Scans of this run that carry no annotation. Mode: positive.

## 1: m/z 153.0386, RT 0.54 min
#m/z (Th)	abundance
84.9596	7
89.0590	16
90.9022	6
109.9821	6
126.9618	6
127.0388	7
132.0224	10
135.0273	14
136.0135	16
138.0251	7
153.0387	100

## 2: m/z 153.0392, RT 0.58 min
#m/z (Th)	abundance
78.9930	7
110.0356	24
125.0015	12
127.0044	6
129.9812	8
130.9778	8
134.0585	4
141.0290	9
151.0406	11
153.0401	100

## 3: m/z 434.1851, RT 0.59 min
#m/z (Th)	abundance
110.0924	7
121.1017	7
127.0801	8
129.1366	8
159.0649	8
169.0953	16
172.0963	10
204.8939	7
225.1676	7
253.9849	8
279.8652	10
306.1339	7
319.0950	8
323.1532	12
337.1293	7
348.9286	12
417.2773	9
434.1858	100

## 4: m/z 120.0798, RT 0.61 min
#m/z (Th)	abundance
76.0000	11
93.0682	19
102.0479	7
103.0532	5
120.0798	100

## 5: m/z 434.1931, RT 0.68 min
#m/z (Th)	abundance
120.0293	10
140.0648	8
157.0078	8
159.0603	13
198.9597	7
210.1169	7
222.1524	9
251.0961	6
288.8493	6
314.1102	6
323.3471	7
365.1622	6
370.1258	7
374.1775	7
389.4218	12
409.8176	7
431.7418	7
434.1898	100

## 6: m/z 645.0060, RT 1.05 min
#m/z (Th)	abundance
289.1680	41
366.0385	72
378.0894	74
393.0698	82
393.9757	49
395.9645	46
417.2431	44
450.4084	80
472.4919	56
502.0852	85
519.0205	54
526.9623	67
542.7063	44
556.8655	77
564.0367	87
564.7986	100
584.7593	56
600.8290	56

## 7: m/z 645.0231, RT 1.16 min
#m/z (Th)	abundance
318.2767	88
362.8785	85
378.7576	46
385.9965	54
395.8320	41
448.7656	49
490.0236	66
494.7531	56
506.4836	41
519.4908	100
528.4531	56
535.3960	54
543.2195	63
572.1786	78
583.0635	78
603.0396	51
624.8545	56

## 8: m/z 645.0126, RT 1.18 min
#m/z (Th)	abundance
131.0004	30
175.0056	21
186.0681	19
322.9642	17
358.2271	28
372.8775	43
373.9688	22
405.4484	21
478.3405	29
483.8029	20
548.0968	24
555.2429	32
558.7799	19
596.7836	18
617.8834	20
631.2052	29
643.3095	18
645.0198	100

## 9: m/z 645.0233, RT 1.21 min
#m/z (Th)	abundance
308.9532	26
376.9586	25
400.9811	32
424.8939	26
493.7844	28
496.5332	26
496.8067	29
521.2823	29
523.9393	31
525.9417	35
534.4722	26
576.8607	22
603.0229	32
645.0178	100

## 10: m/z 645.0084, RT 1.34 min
#m/z (Th)	abundance
111.0439	73
202.9721	65
224.8405	78
286.9791	81
302.1645	81
321.0434	68
381.8481	76
403.8571	57
441.1488	65
453.9915	59
462.9238	81
561.0399	100
571.9737	70
582.0142	54
602.0283	84
602.4339	92
610.0203	81
617.9615	54

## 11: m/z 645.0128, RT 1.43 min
#m/z (Th)	abundance
171.0610	52
188.0946	80
228.9108	55
257.1015	65
262.8768	60
266.9307	70
269.9873	100
283.1311	68
310.9417	80
348.0136	68
363.1385	75
366.8618	55
401.1716	68
466.8477	83
488.7928	63
542.3362	63
642.2770	58
645.0165	83

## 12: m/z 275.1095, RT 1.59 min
#m/z (Th)	abundance
84.0812	9
137.0374	7
159.0794	9
162.9812	5
180.9896	6
206.9412	5
210.9504	5
217.0934	8
246.9238	7
254.9579	6
256.1600	6
259.1126	8
265.1082	6
275.1087	100

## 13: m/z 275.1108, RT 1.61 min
#m/z (Th)	abundance
85.1010	3
129.1006	3
172.9667	4
174.9940	3
185.9181	4
194.9303	3
213.0580	2
231.0866	4
233.9810	4
244.1002	5
255.9034	3
258.9857	3
271.0928	3
275.1080	100

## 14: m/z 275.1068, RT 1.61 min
#m/z (Th)	abundance
84.9586	6
140.9144	5
180.9472	7
187.0267	9
196.9759	9
209.9925	6
212.0451	4
231.0788	5
233.0393	5
237.1222	6
238.0291	7
251.9524	9
254.9816	6
259.1234	8
275.1090	100

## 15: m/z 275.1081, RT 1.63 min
#m/z (Th)	abundance
118.0819	7
214.9637	7
217.1029	5
221.0319	10
241.1299	6
258.0750	5
259.1200	15
259.1565	6
275.1072	100

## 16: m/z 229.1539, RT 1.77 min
#m/z (Th)	abundance
86.0962	27
101.0041	9
116.0691	100
131.0874	11
149.9039	5
163.9430	11
181.9349	9
186.9555	11
201.0442	10
211.1030	9
229.1519	61

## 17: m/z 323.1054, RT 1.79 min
#m/z (Th)	abundance
146.0138	6
163.0297	15
171.1345	7
187.1068	7
189.0421	35
190.0454	8
207.0521	20
210.0038	6
225.0617	6
233.0761	14
251.0848	8
272.9665	9
273.9544	8
277.0974	100
277.8715	7
278.0999	15
295.1014	15
311.0532	6

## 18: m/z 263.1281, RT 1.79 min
#m/z (Th)	abundance
92.8735	4
102.0525	3
146.0336	5
156.0209	3
156.0347	3
156.9692	4
178.0879	4
183.9821	3
193.0674	3
205.0135	3
207.0633	3
247.2285	3
261.0135	4
261.1293	100

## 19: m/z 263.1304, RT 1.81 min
#m/z (Th)	abundance
86.0963	3
128.0632	3
135.9673	3
136.9304	3
150.8880	3
151.9996	5
168.9589	4
187.0850	4
197.0472	4
211.0678	4
213.0196	3
221.0658	3
226.2065	5
255.9355	4
257.9614	4
258.0206	2
261.0912	3
261.1305	100

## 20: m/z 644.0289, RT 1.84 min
#m/z (Th)	abundance
274.9600	89
291.9233	65
309.9537	89
371.8508	100
402.8988	70
409.9419	86
433.0374	68
514.9283	81
514.9541	70
534.7819	62
553.4363	81
596.0034	70
596.2036	65
602.0259	89
611.3906	92
630.9855	76
640.3276	70
640.9087	68

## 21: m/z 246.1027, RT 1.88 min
#m/z (Th)	abundance
124.0828	38
156.8877	53
184.1483	53
205.0308	45
220.0914	70
246.1066	100

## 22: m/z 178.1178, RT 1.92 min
#m/z (Th)	abundance
91.0541	7
100.9632	15
107.0456	7
119.0476	34
121.9374	7
131.9974	12
136.9267	6
137.0736	5
150.0063	12
154.0893	5
178.1208	100

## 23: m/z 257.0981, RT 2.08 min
#m/z (Th)	abundance
91.0529	6
121.0057	5
133.0306	6
140.0637	7
164.0669	7
171.0081	10
181.0819	8
184.9865	5
188.0471	7
197.0260	4
206.9948	5
209.0556	8
215.0151	4
220.1999	4
224.1328	8
230.2373	6
250.9377	6
257.0957	100

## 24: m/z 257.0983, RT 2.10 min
#m/z (Th)	abundance
84.9583	5
89.0533	4
135.8727	5
140.0620	5
141.9615	5
152.9968	4
159.0802	4
178.0755	4
198.9237	6
201.0999	4
239.1452	3
239.2328	4
250.9415	4
257.0984	100

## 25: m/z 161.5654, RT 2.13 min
#m/z (Th)	abundance
78.9499	20
84.9615	12
108.0329	20
113.0378	17
118.0189	21
125.0374	16
126.0440	21
127.9725	10
135.0506	16
139.0509	100
143.0433	17
146.0137	12
148.0447	24

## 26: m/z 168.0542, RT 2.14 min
#m/z (Th)	abundance
80.0475	8
84.9367	9
84.9593	55
102.9695	7
117.0436	9
120.9778	9
125.9874	10
126.0389	20
130.0486	13
139.0539	7
143.9916	9
144.9955	6
145.0520	10
147.0383	11
148.0435	6
148.0568	13
166.0637	10
168.0526	100

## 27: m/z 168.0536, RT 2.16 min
#m/z (Th)	abundance
84.9594	41
102.9699	6
116.9946	7
117.0353	7
125.9856	14
126.0448	35
133.0315	8
133.9798	8
134.9364	6
139.0502	53
143.9938	8
146.0365	7
148.0574	7
151.0245	11
155.0423	13
162.0020	7
163.0329	6
168.0530	100

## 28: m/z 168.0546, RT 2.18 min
#m/z (Th)	abundance
84.9580	18
113.0330	5
119.0376	6
125.9629	6
125.9873	10
138.9870	5
139.0534	8
141.9568	5
143.9704	5
144.0816	6
145.0141	5
148.0584	7
149.0134	4
150.0400	5
150.9917	6
154.0495	7
163.0916	5
168.0541	100

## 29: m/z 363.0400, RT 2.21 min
#m/z (Th)	abundance
84.0449	30
138.1107	29
200.0646	39
218.0325	40
237.0241	37
298.9883	34
307.1859	36
317.1020	36
318.1283	30
319.1967	33
341.0435	32
343.2062	33
346.1213	30
347.1736	100
348.1768	42
356.9850	29
361.1964	48
361.2297	52

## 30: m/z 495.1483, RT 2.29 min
#m/z (Th)	abundance
117.9994	15
136.9273	10
149.0102	9
211.0542	14
232.8936	10
239.0849	11
285.1194	10
318.0876	12
329.0437	9
352.6661	12
375.2025	16
376.2000	18
386.1503	11
403.2991	11
413.1791	9
439.4608	16
474.2505	9
495.1428	100

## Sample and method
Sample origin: Homo sapiens
Instrument: maXis
Study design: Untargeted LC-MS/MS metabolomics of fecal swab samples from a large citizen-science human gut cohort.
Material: feces
Extract: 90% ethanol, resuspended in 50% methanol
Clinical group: healthy
Study: AmericanGut3K dataset
Repository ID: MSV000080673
